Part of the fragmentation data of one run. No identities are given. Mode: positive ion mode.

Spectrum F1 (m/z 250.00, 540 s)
strong (>30%): 55.0546 59.0606 79.0591 81.0773 111.0805 128.0706 138.1278 194.1541 196.1697 214.1803
medium (5-30%): 53.0389 56.0498 65.0388 77.0409 83.0931 91.0595 95.0535 96.0852 97.0682 98.0998 114.0914 126.0914

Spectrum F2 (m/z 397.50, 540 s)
strong (>30%): 59.0606 102.1301
medium (5-30%): 55.0546 79.0591 81.0773 83.0931 91.0595 100.1155 196.1696
weak (<5%): 53.0389 55.0182 67.0544 87.0501 89.0658 95.0535 97.0682 105.0712 115.0543

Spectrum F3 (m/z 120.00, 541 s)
strong (>30%): 55.0546
medium (5-30%): 53.0026 53.0390 55.0182 56.0498 58.0654 59.0732 60.0447 65.0388 67.0544 69.0700 72.0445 79.0591 81.0773 83.0931 91.0595 95.0535 100.0791 114.0914 118.0863
weak (<5%): 82.0726 105.0460

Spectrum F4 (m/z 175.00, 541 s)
strong (>30%): 55.0546 73.0761 83.0931 97.0682 138.1278
medium (5-30%): 53.0389 56.0498 79.0591 81.0773 91.0594 96.0852 98.0998 100.1155 114.0914 134.0964 155.1543
weak (<5%): 65.0387 69.0700 71.0492 86.0669 95.0535 139.1311

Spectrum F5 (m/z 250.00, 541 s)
strong (>30%): 55.0546 111.0805 128.0706 138.1278 196.1696 214.1802
medium (5-30%): 53.0389 56.0498 59.0606 65.0387 77.0409 79.0591 81.0773 83.0931 85.0716 91.0595 95.0535 97.0682 98.0998 114.0914 194.1540 197.1731

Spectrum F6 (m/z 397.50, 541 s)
strong (>30%): 59.0606 102.1301
medium (5-30%): 55.0545 67.0544 79.0590 81.0773 83.0931 87.0500 91.0594 95.0535 100.1155 196.1696
weak (<5%): 53.0389 55.0182 56.0498 65.0387 89.0658 97.0681 105.0711 115.0543

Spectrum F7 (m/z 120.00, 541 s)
strong (>30%): 55.0546
medium (5-30%): 50.0155 53.0026 53.0389 55.0182 56.0498 58.0654 59.0732 60.0447 65.0388 67.0544 69.0700 72.0444 79.0591 81.0773 82.0726 83.0931 91.0595 95.0535 97.0682 100.0791 118.0863

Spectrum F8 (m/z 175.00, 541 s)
strong (>30%): 55.0546 56.0498 73.0761 83.0931 97.0682 138.1278
medium (5-30%): 69.0700 79.0591 81.0773 98.0998 114.0914 134.0965 139.1310 155.1543
weak (<5%): 53.0389 58.0654 65.0387 71.0492 86.0669 91.0594 96.0851 100.1155

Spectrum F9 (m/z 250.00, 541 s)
strong (>30%): 55.0546 111.0805 128.0706 138.1278 196.1696 214.1802
medium (5-30%): 53.0389 56.0498 59.0606 65.0387 79.0590 81.0773 83.0930 85.0716 91.0594 95.0535 97.0681 98.0998 114.0914 178.1591 194.1540 197.1731

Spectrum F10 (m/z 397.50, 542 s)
strong (>30%): 59.0606
medium (5-30%): 55.0546 67.0544 79.0591 81.0773 83.0931 87.0501 91.0595 95.0535 100.1155 102.1301 196.1697
weak (<5%): 53.0389 55.0182 56.0498 65.0388 89.0658 97.0682 105.0712 115.0543 210.1490

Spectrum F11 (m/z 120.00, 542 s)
strong (>30%): 55.0546
medium (5-30%): 50.0155 53.0026 53.0389 55.0182 56.0498 58.0654 59.0732 60.0447 65.0388 67.0544 69.0700 72.0445 79.0591 81.0773 82.0726 83.0931 91.0594 95.0535 100.0791 114.0914 118.0863

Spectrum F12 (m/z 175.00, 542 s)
strong (>30%): 55.0546 56.0498 73.0761 83.0931 97.0682 138.1278
medium (5-30%): 53.0390 69.0700 71.0492 79.0591 81.0773 96.0852 98.0998 114.0915 134.0965 139.1311 155.1543
weak (<5%): 58.0654 84.0955 86.0669 91.0595 100.1155

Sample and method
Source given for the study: Air samples (PM2.5)
Instrument: Q Exactive HF-X
Extract: water (water-soluble organic compounds)
Material: PM2.5 air particulate
Data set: MCOH LC-Orbitrap HRMS ESI+ WSOC Dataset
